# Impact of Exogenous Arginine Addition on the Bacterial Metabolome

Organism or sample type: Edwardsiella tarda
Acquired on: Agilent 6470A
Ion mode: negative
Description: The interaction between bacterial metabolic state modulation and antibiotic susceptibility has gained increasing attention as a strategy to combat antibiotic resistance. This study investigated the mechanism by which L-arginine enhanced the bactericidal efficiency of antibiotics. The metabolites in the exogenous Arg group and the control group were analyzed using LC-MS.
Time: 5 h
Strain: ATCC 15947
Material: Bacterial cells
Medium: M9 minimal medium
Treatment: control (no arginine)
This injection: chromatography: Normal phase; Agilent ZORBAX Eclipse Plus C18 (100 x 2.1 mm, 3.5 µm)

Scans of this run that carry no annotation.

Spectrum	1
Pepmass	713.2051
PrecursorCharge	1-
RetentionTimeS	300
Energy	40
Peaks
68.942;151,
78.958;182,
105.038;149,
125.946;142,
128.034;744,
168.027;850,
192.238;159,
232.109;240,
297.071;315,
312.663;164,
383.134;198,
641.221;1000,
697.987;231,
698.101;177

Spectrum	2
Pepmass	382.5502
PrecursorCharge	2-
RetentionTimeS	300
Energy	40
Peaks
56.264;98,
59.704;109,
78.958;1000,
120.374;110,
132.493;104,
134.046;419,
136.872;118,
152.964;113,
153.406;96,
192.661;98,
219.226;312,
224.852;133,
382.555;210

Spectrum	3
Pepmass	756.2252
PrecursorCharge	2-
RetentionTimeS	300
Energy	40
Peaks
113.023;229,
161.044;190,
179.056;125,
221.066;300,
383.119;387,
484.143;117,
515.161;107,
535.161;109,
544.164;219,
545.172;261,
565.169;547,
565.670;177,
596.188;312,
616.190;113,
625.192;116,
646.196;1000,
646.699;330,
696.201;136,
707.224;149,
747.223;130,
756.224;525,
869.277;135

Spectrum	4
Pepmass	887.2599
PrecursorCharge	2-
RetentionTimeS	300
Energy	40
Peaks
161.045;222,
179.056;142,
218.179;272,
221.066;360,
383.118;468,
545.170;346,
565.168;118,
625.193;134,
646.197;513,
646.698;114,
677.215;209,
697.215;122,
707.226;240,
727.223;903,
727.727;312,
777.230;214,
828.245;257,
828.751;145,
837.252;1000,
837.753;460,
869.279;137,
887.258;732

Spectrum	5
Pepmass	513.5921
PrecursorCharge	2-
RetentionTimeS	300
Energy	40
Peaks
78.958;377,
96.691;52,
96.968;137,
107.692;51,
111.019;398,
127.519;52,
134.046;1000,
174.042;63,
211.001;177,
217.048;85,
217.083;334,
260.213;49,
261.074;294,
266.818;49,
303.456;144,
346.054;118,
437.166;59,
513.592;205,
582.796;51,
697.850;103,
766.112;73,
941.984;50

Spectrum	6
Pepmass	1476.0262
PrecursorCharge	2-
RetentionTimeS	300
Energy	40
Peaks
214.071;217,
216.051;92,
218.820;44,
218.847;49,
239.067;35,
247.072;33,
257.077;60,
275.089;60,
300.071;68,
318.083;32,
505.161;77,
523.167;1000,
524.170;159,
1213.444;245,
1213.936;264,
1214.435;182,
1466.537;61,
1476.041;408,
1999.555;32,
2427.874;188,
2428.876;193,
2429.866;74

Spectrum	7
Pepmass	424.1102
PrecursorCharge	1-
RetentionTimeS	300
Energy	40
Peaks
78.958;74,
127.135;64,
133.051;63,
176.057;208,
204.052;1000,
227.200;403,
336.094;956,
337.096;70

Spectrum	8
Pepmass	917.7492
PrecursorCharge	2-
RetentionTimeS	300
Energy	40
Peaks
140.010;493,
161.044;167,
182.021;206,
221.065;221,
242.042;154,
383.117;290,
545.176;146,
668.182;109,
707.222;138,
727.227;143,
767.721;304,
768.222;126,
808.241;378,
808.726;111,
817.728;713,
818.233;219,
858.737;202,
867.738;1000,
868.242;534,
909.255;145,
917.744;739,
992.287;115

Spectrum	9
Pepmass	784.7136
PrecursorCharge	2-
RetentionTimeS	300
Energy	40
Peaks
113.023;227,
145.736;131,
236.033;268,
278.043;210,
303.433;248,
303.466;286,
338.064;304,
383.117;212,
536.864;173,
624.676;582,
625.179;264,
695.922;186,
696.036;207,
734.706;1000,
735.206;367,
756.732;170,
764.213;258,
766.275;284,
784.718;982,
869.278;209,
926.252;232,
1483.023;167

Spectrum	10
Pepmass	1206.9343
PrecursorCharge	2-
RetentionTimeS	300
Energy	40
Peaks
189.356;18,
194.698;17,
198.040;24,
203.377;15,
214.071;231,
216.050;56,
300.073;46,
303.435;26,
303.467;24,
318.085;19,
402.995;34,
696.079;28,
925.931;18,
1106.909;33,
1113.389;22,
1197.418;36,
1206.927;1000,
1213.446;23,
1213.939;34,
1216.760;21,
1435.562;25,
2297.854;28

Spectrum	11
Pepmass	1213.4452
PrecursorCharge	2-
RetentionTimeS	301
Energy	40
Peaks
186.076;79,
198.040;163,
214.071;1000,
215.074;81,
216.051;266,
234.061;36,
256.083;40,
258.061;95,
300.072;180,
303.345;53,
303.471;57,
318.082;65,
1020.373;50,
1113.916;107,
1114.410;92,
1119.899;68,
1120.393;53,
1176.450;42,
1176.935;46,
1204.441;105,
1204.932;118,
1205.431;33

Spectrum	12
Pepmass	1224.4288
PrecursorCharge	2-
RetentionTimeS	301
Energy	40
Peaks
177.016;187,
186.076;138,
198.040;140,
214.071;1000,
216.051;235,
221.006;234,
280.043;786,
298.054;100,
300.072;149,
449.177;166,
545.158;106,
670.206;129,
688.218;535,
689.221;138,
887.265;215,
1080.365;122,
1130.893;269,
1131.386;276,
1131.878;108,
1215.429;210,
1215.926;248,
1216.419;139

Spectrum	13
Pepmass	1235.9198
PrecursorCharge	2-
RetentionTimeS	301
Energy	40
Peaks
177.016;22,
186.076;14,
214.071;58,
216.051;14,
221.006;26,
280.043;149,
418.035;14,
543.084;37,
561.093;18,
670.207;25,
688.218;43,
887.270;25,
1061.343;17,
1091.356;24,
1091.854;23,
1141.886;35,
1142.376;38,
1220.421;15,
1225.420;31,
1225.921;30,
1226.417;25,
1235.925;1000

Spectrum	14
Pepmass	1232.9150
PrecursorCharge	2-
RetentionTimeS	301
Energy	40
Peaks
210.007;19,
214.071;85,
216.051;15,
217.930;28,
252.018;20,
253.998;18,
296.009;82,
644.160;15,
686.173;28,
704.185;49,
859.241;16,
903.233;33,
1058.333;15,
1088.347;20,
1088.842;19,
1138.878;23,
1139.372;25,
1139.869;16,
1223.413;20,
1223.911;24,
1224.409;15,
1232.917;1000

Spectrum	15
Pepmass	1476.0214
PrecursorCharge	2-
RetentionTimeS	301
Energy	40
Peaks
214.071;241,
216.050;79,
217.630;162,
239.068;33,
247.072;30,
257.078;49,
275.090;52,
300.072;72,
318.084;32,
505.159;70,
523.167;1000,
524.170;204,
1213.445;296,
1213.935;284,
1214.430;180,
1214.953;41,
1466.529;58,
1467.027;52,
1476.041;542,
2427.872;192,
2428.879;194,
2429.877;86

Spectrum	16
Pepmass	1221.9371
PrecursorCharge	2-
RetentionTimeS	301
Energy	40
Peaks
170.045;159,
198.041;85,
214.071;604,
215.075;93,
216.050;130,
300.072;114,
1020.883;83,
1112.406;84,
1114.412;218,
1114.925;82,
1129.417;79,
1157.919;74,
1171.923;113,
1172.431;99,
1212.936;577,
1213.433;714,
1213.931;460,
1214.429;172,
1221.945;1000,
1223.449;90,
1232.418;141,
1232.930;99

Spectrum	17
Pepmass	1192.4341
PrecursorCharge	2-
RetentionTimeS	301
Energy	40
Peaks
186.076;17,
198.040;28,
214.071;170,
215.075;14,
216.050;51,
217.634;13,
256.082;8,
258.061;15,
298.095;11,
298.220;10,
300.072;29,
318.083;12,
999.364;8,
1092.911;16,
1093.409;14,
1098.893;13,
1099.385;10,
1155.437;8,
1183.434;25,
1183.928;26,
1184.427;11,
1192.440;1000

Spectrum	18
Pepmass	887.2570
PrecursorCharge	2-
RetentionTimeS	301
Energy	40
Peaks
161.044;201,
179.056;194,
221.066;469,
303.446;192,
383.118;588,
545.174;359,
565.167;151,
616.190;135,
625.195;152,
646.197;449,
646.699;172,
677.220;141,
696.306;149,
707.228;223,
727.220;989,
727.723;330,
777.226;172,
828.250;332,
837.250;1000,
837.755;594,
878.251;158,
887.256;766

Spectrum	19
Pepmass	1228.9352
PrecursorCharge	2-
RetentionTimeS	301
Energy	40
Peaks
186.076;57,
198.041;78,
214.071;508,
215.075;76,
216.051;133,
300.071;107,
1203.424;72,
1203.933;112,
1212.440;550,
1212.931;695,
1213.431;535,
1213.931;231,
1214.438;128,
1220.437;87,
1220.928;73,
1224.417;78,
1224.932;95,
1225.427;65,
1228.939;1000,
1232.407;82,
1232.917;61,
1233.420;61

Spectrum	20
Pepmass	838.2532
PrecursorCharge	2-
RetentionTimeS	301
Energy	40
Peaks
130.304;190,
151.906;181,
221.066;458,
288.965;185,
303.445;398,
314.853;214,
338.248;217,
383.119;371,
384.124;229,
545.172;363,
565.668;245,
646.701;756,
647.196;331,
677.230;210,
677.724;449,
697.719;233,
727.722;1000,
728.234;583

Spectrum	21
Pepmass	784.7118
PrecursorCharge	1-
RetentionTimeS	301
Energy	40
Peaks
78.958;1000,
215.064;402,
296.888;375,
406.698;398,
697.315;744

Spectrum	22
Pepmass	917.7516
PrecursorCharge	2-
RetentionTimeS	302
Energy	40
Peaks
140.011;438,
146.044;132,
182.023;193,
277.385;133,
303.449;254,
316.758;141,
383.117;258,
545.175;161,
668.180;141,
707.226;210,
767.720;245,
808.250;407,
817.733;555,
818.238;190,
867.736;1000,
868.242;337,
868.758;158,
917.743;797,
921.256;124,
1392.270;220

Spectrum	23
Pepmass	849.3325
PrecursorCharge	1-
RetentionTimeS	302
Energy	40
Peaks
128.034;1000,
555.817;429,
600.566;408,
696.147;624,
849.343;533

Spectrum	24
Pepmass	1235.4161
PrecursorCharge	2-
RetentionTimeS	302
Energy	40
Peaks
177.016;24,
214.071;63,
216.050;17,
221.006;28,
280.043;152,
543.083;41,
561.092;17,
670.208;25,
688.219;37,
887.265;27,
1061.340;19,
1091.353;26,
1091.854;22,
1141.880;34,
1142.378;37,
1142.875;19,
1220.430;17,
1225.425;33,
1225.920;34,
1226.414;30,
1226.911;17,
1235.420;1000

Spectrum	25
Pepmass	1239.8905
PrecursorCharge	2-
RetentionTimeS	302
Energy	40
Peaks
171.969;43,
184.953;31,
197.985;23,
212.972;26,
213.980;47,
214.071;90,
225.980;52,
267.991;22,
282.005;23,
299.980;41,
461.089;28,
503.096;39,
531.092;25,
660.137;24,
720.156;57,
875.214;37,
1146.361;33,
1146.863;35,
1230.902;28,
1231.391;54,
1231.889;29,
1239.895;1000

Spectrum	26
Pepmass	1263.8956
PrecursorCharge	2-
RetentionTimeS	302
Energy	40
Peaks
182.963;25,
198.041;18,
208.977;32,
214.071;121,
216.050;35,
217.912;76,
318.085;23,
473.087;18,
655.137;18,
715.156;24,
1213.429;20,
1213.945;18,
1214.439;155,
1214.922;52,
1215.435;23,
1240.404;59,
1240.897;57,
1241.400;32,
1245.400;23,
1245.883;31,
1254.404;21,
1263.906;1000

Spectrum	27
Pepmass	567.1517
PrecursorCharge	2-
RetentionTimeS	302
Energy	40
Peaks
78.958;1000,
96.968;147,
111.019;139,
128.034;94,
158.924;331,
176.934;101,
225.088;43,
272.957;105,
305.018;41,
323.030;88,
384.987;83,
385.174;48,
402.995;163,
403.184;76,
456.408;40,
495.832;45,
546.245;78,
567.152;993,
696.154;46,
731.317;77,
750.886;41,
930.448;38

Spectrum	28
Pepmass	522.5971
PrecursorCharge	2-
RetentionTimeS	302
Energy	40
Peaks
78.958;114,
100.003;109,
102.055;117,
111.018;61,
118.049;102,
128.034;1000,
134.045;60,
136.039;94,
144.029;63,
146.045;279,
160.025;68,
185.021;58,
211.000;47,
239.066;57,
247.072;41,
257.077;53,
275.088;52,
303.444;60,
463.070;32,
505.158;121,
695.867;47,
901.163;41

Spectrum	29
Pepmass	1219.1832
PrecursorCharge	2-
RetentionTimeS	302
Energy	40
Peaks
186.077;39,
198.039;72,
214.072;383,
216.050;105,
280.043;84,
300.072;86,
303.441;81,
688.218;58,
698.154;77,
1130.877;64,
1186.093;60,
1213.443;843,
1213.938;1000,
1214.434;543,
1214.929;185,
1215.439;92,
1215.927;59,
1224.431;784,
1224.928;781,
1225.422;580,
1225.920;226,
1226.427;47

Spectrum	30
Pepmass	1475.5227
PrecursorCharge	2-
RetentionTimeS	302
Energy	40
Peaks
214.071;251,
216.051;107,
224.856;34,
257.079;24,
300.071;49,
505.159;49,
523.168;570,
524.171;60,
565.616;27,
608.948;25,
1213.444;292,
1213.942;197,
1214.431;153,
1214.927;35,
1466.036;65,
1466.542;73,
1475.535;1000,
1998.468;36,
2108.760;30,
2427.874;160,
2428.859;94,
2429.838;32

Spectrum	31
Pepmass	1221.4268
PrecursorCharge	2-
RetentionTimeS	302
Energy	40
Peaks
170.045;241,
198.040;78,
214.071;582,
216.050;177,
218.735;287,
300.071;108,
1018.358;66,
1020.362;114,
1020.874;68,
1113.913;224,
1114.410;166,
1129.402;86,
1161.913;75,
1171.900;64,
1203.411;65,
1212.434;545,
1212.932;455,
1213.429;326,
1213.922;152,
1214.440;108,
1221.434;1000,
2301.155;64

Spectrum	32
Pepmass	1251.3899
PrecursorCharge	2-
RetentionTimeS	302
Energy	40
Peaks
171.970;29,
213.980;35,
214.071;64,
216.051;26,
225.980;26,
280.044;30,
299.981;32,
311.979;29,
329.991;31,
503.098;26,
720.161;43,
1077.320;47,
1077.812;35,
1157.345;55,
1157.844;54,
1158.348;32,
1213.438;36,
1213.938;48,
1214.417;27,
1232.928;67,
1233.410;45,
1251.391;1000

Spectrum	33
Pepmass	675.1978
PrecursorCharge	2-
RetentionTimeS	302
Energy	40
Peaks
99.007;422,
101.023;127,
113.023;150,
128.034;214,
164.515;85,
217.812;1000,
217.838;173,
221.066;157,
303.446;121,
339.569;96,
382.112;123,
383.121;207,
463.146;115,
484.137;175,
545.173;265,
565.170;603,
565.678;131,
666.195;128,
703.937;96,
746.969;107,
758.565;100,
1209.078;104

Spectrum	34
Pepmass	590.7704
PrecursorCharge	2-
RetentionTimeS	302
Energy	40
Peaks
88.039;448,
113.035;789,
127.050;295,
128.034;209,
133.887;132,
184.072;142,
201.098;264,
202.119;143,
219.221;183,
219.247;1000,
262.673;134,
318.948;163,
458.698;274,
474.249;160,
480.718;420,
481.216;191,
559.753;190,
581.766;459,
582.269;144,
590.774;1000,
605.317;257,
852.933;138

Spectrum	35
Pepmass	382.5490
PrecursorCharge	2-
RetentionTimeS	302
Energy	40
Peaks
66.454;80,
74.151;76,
78.599;74,
78.958;853,
96.968;127,
134.047;185,
209.540;79,
218.009;1000,
262.214;91,
280.574;87,
317.169;84,
373.862;87

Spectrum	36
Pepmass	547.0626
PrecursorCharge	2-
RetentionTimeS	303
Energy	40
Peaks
78.958;935,
87.381;102,
100.546;91,
123.765;103,
158.995;98,
218.367;1000,
244.609;98,
411.885;94,
531.731;127,
547.064;348,
700.822;108,
822.040;142

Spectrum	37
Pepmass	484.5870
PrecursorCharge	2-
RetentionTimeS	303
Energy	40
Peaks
78.958;322,
111.019;138,
134.046;1000,
180.035;306,
303.440;200,
484.592;125,
624.601;143,
870.941;141,
931.405;138

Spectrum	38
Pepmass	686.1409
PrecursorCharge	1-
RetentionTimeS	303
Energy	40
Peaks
78.958;1000,
96.968;152,
128.035;164,
134.046;102,
201.774;98,
224.855;114,
224.878;110,
231.122;92,
246.310;98,
339.080;164,
363.309;92,
686.146;539

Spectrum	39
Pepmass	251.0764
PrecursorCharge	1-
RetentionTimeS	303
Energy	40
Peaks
52.976;109,
60.965;123,
141.182;133,
147.005;137,
217.789;414,
217.815;1000

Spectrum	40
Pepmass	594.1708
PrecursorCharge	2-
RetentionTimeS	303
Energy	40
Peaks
99.007;961,
101.755;358,
142.053;369,
223.438;1000,
484.142;449,
718.680;344,
767.294;426,
1139.005;375

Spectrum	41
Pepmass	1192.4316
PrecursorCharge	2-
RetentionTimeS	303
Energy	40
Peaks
186.076;15,
198.040;30,
214.071;178,
215.074;12,
216.051;48,
258.061;13,
298.095;11,
298.220;10,
300.072;34,
318.082;13,
999.345;11,
1092.896;16,
1093.414;13,
1098.895;20,
1099.385;12,
1155.440;8,
1155.943;8,
1171.434;9,
1183.434;25,
1183.929;25,
1184.421;12,
1192.440;1000

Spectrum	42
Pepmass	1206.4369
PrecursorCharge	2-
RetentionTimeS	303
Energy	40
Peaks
197.261;27,
198.557;27,
214.071;176,
216.050;47,
218.359;311,
250.278;28,
300.072;34,
303.431;30,
482.955;32,
981.912;34,
1206.427;1000,
1213.946;46,
1851.303;37,
2300.592;61

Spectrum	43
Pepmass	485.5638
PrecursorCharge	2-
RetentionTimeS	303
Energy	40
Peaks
74.023;171,
78.958;950,
96.968;315,
100.849;186,
111.019;1000,
118.277;173,
134.046;869,
214.029;255,
265.511;169,
270.298;164,
303.437;484,
310.695;165,
341.484;163,
347.322;166,
485.566;497,
697.346;289,
697.456;279

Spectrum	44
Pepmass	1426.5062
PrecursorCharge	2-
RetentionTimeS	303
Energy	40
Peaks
198.040;26,
204.052;135,
214.071;193,
216.051;65,
300.073;44,
303.465;24,
336.095;210,
337.098;25,
424.111;23,
1213.439;1000,
1213.941;932,
1214.431;390,
1214.917;59,
2428.892;26

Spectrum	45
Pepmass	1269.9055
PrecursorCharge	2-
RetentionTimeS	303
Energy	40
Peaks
186.075;395,
214.071;362,
218.744;417,
280.043;1000,
543.083;302,
688.224;157,
887.267;305,
898.266;135,
909.255;159,
1072.333;916,
1072.837;797,
1073.330;339,
1213.447;776,
1213.937;611,
1214.435;259,
1235.428;282,
1235.912;402,
1236.422;158,
1251.387;172,
1251.898;156,
2306.735;253,
2307.726;173

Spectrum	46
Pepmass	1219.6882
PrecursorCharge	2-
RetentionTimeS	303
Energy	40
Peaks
198.040;72,
214.071;650,
216.051;166,
280.044;64,
300.072;105,
688.224;80,
1151.771;73,
1152.087;103,
1152.421;88,
1185.763;96,
1186.094;216,
1186.432;202,
1213.446;826,
1213.941;1000,
1214.434;648,
1214.931;307,
1215.427;157,
1224.432;735,
1224.926;946,
1225.426;659,
1225.925;362,
1226.937;67

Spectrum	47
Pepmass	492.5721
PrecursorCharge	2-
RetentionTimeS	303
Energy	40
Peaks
68.480;171,
78.958;625,
85.749;152,
88.039;248,
96.969;236,
100.494;169,
111.018;907,
138.997;230,
163.869;173,
176.057;206,
204.052;1000,
228.042;347,
267.231;396,
295.264;473,
303.434;347,
303.468;197,
336.094;531,
393.643;189,
446.094;377,
473.503;162,
492.573;583,
742.023;215

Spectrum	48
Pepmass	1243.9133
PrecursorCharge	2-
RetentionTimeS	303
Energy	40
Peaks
186.076;68,
198.040;63,
214.071;197,
216.051;81,
280.043;169,
296.010;126,
300.072;65,
577.058;103,
887.274;81,
903.231;71,
1069.327;429,
1069.826;437,
1070.325;248,
1213.431;156,
1213.941;127,
1224.427;176,
1224.938;208,
1225.429;642,
1225.920;290,
1226.426;63,
1235.404;67,
1243.910;1000

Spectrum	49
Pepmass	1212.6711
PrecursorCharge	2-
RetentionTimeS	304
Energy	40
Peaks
186.076;76,
198.040;156,
214.071;1000,
216.050;269,
256.082;41,
258.061;82,
300.072;186,
303.347;83,
318.082;62,
1020.369;52,
1113.915;140,
1119.896;81,
1176.439;63,
1204.436;163,
1214.458;49

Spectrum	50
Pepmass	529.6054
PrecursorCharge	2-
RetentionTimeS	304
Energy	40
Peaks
78.958;771,
96.968;199,
100.003;1000,
100.039;73,
111.019;432,
133.037;44,
134.046;217,
144.029;892,
148.062;587,
158.925;40,
192.990;59,
211.000;281,
293.101;45,
303.457;47,
324.049;48,
328.046;45,
342.060;70,
346.055;129,
609.159;83,
671.108;36,
915.185;419,
916.187;85

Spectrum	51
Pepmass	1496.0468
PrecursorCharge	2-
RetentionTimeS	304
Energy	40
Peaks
214.071;224,
215.075;14,
216.051;91,
234.062;14,
258.061;23,
300.072;60,
318.082;29,
374.116;15,
1171.428;13,
1192.435;34,
1192.926;27,
1213.440;37,
1213.927;14,
1396.529;21,
1397.020;24,
1402.516;13,
1402.997;13,
1487.040;80,
1487.540;100,
1488.038;64,
1488.530;13,
1496.046;1000

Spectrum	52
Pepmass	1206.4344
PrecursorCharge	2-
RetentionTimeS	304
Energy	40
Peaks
214.071;229,
216.051;70,
230.700;33,
289.266;32,
300.072;49,
303.457;65,
402.994;41,
694.494;50,
1206.424;1000,
1213.951;53,
1214.443;63

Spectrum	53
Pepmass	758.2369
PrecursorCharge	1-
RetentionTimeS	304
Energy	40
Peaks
78.958;141,
128.034;697,
145.149;114,
146.045;180,
218.863;1000,
222.883;118,
243.212;132,
346.033;109,
529.294;165

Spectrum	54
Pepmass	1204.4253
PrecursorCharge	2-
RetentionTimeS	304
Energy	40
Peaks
177.015;14,
196.061;14,
198.040;21,
214.071;173,
215.075;15,
216.050;33,
280.043;28,
300.072;32,
301.098;13,
303.436;23,
303.469;17,
688.224;18,
695.915;28,
751.809;17,
1035.054;18,
1110.873;23,
1204.427;1000,
1213.438;23,
1214.445;25

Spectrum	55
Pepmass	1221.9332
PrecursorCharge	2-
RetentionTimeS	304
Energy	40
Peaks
170.044;264,
186.076;116,
198.040;128,
214.071;1000,
216.050;249,
300.073;197,
318.082;146,
1020.883;142,
1111.916;119,
1113.920;237,
1114.415;286,
1114.921;183,
1119.897;110,
1128.885;126,
1156.932;115,
1162.406;115,
1212.438;771,
1212.932;841,
1213.431;783,
1213.937;454,
1214.453;165,
1221.933;990

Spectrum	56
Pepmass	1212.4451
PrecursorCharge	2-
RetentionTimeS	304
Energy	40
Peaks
186.076;76,
198.040;152,
214.071;1000,
216.050;267,
258.062;85,
300.072;195,
303.346;110,
318.082;67,
1020.370;64,
1113.915;175,
1119.897;107,
1176.438;76,
1204.435;203,
1213.946;601

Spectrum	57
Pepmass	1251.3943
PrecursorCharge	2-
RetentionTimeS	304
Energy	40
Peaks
171.969;32,
213.980;25,
214.072;52,
225.980;27,
280.044;45,
300.072;25,
303.437;34,
311.982;41,
503.098;37,
660.133;21,
696.160;21,
720.156;44,
1077.308;47,
1077.809;46,
1157.345;55,
1157.840;42,
1158.359;38,
1213.428;39,
1213.927;42,
1232.915;47,
1233.424;44,
1251.392;1000

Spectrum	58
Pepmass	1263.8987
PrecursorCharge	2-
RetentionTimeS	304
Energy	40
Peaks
208.978;28,
211.964;18,
214.072;123,
216.050;41,
221.334;17,
221.360;26,
300.072;20,
473.086;17,
653.148;19,
715.154;23,
1213.446;24,
1213.941;22,
1214.434;124,
1214.931;71,
1240.392;61,
1240.899;33,
1241.400;24,
1245.391;30,
1245.889;24,
1246.402;25,
1254.890;21,
1263.905;1000

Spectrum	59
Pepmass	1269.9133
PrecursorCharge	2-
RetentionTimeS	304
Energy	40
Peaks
186.076;390,
214.072;294,
280.043;1000,
300.072;119,
303.449;119,
543.082;269,
561.092;163,
887.267;282,
888.273;139,
909.246;162,
1072.336;964,
1072.831;654,
1073.333;288,
1213.443;748,
1213.942;489,
1214.439;268,
1235.420;313,
1235.907;318,
1251.388;190,
1251.882;227,
2306.719;195,
2307.742;146

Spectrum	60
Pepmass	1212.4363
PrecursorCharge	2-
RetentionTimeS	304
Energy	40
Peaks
186.077;83,
198.040;153,
214.071;1000,
216.051;273,
258.062;82,
300.072;157,
303.345;110,
318.083;57,
1113.915;150,
1119.906;94,
1176.432;58,
1204.434;193,
1213.946;606

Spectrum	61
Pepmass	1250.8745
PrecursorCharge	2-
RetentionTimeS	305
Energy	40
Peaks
197.986;31,
213.981;28,
214.071;88,
225.981;48,
280.043;44,
303.457;56,
311.980;40,
695.820;39,
720.154;67,
1077.330;62,
1077.845;27,
1157.350;85,
1157.847;83,
1213.461;33,
1213.919;30,
1214.436;58,
1232.426;73,
1232.917;59,
1233.425;46,
1241.912;42,
1250.891;1000,
2298.690;31

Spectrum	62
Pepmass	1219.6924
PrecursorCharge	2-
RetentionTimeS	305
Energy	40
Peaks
214.071;865,
216.050;142,
300.073;189,
1111.893;149,
1146.082;184,
1146.400;160,
1151.772;161,
1152.424;156,
1179.781;137,
1180.082;178,
1185.762;283,
1186.093;337,
1186.422;337,
1213.443;854,
1213.933;989,
1214.433;797,
1214.927;396,
1215.464;137,
1224.423;614,
1224.923;1000,
1225.421;595,
1225.946;273

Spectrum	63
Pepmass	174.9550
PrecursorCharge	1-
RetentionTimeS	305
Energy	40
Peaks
118.965;356,
146.960;1000,
160.976;26,
174.955;139
